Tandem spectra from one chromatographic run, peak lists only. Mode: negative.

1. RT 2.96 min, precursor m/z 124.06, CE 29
strong (>30%): 61.60 79.19 79.81 123.78
medium (5-30%): 104.87
weak (<5%): 59.77 91.76 92.73 103.64 105.86

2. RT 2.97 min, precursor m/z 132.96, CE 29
strong (>30%): 132.91
weak (<5%): 114.87

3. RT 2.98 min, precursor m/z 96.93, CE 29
strong (>30%): 96.71
weak (<5%): 52.73

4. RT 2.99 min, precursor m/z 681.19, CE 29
strong (>30%): 519.09
medium (5-30%): 357.05

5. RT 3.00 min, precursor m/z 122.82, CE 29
strong (>30%): 122.75
medium (5-30%): 77.79
weak (<5%): 58.86 59.74 90.94 93.12 101.84 103.67 104.90 108.86

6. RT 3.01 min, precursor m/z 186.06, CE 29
strong (>30%): 123.80 124.93 146.90 147.99 165.90 166.86 168.00
medium (5-30%): 89.89 90.73 91.78 92.79 115.75 116.92 121.84 122.90 140.79 141.81 145.92 148.99 155.04 168.94 186.00

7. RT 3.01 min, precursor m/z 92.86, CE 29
strong (>30%): 92.69
weak (<5%): 59.92

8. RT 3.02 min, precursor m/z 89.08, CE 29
strong (>30%): 88.89
medium (5-30%): 87.97

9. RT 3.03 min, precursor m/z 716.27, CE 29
strong (>30%): 684.32
medium (5-30%): 685.33
weak (<5%): 608.45

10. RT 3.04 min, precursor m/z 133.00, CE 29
strong (>30%): 132.86
weak (<5%): 114.91

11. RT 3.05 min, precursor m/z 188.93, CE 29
strong (>30%): 144.79

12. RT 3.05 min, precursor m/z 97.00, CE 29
strong (>30%): 96.67
weak (<5%): 52.73

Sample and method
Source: Nicotiana tabacum
Method: LC-MS negative ion mode, Thermo LTQ
Material: leaf
Strain: White Burley
Title: M-CMV infected Nicotiana tabacum
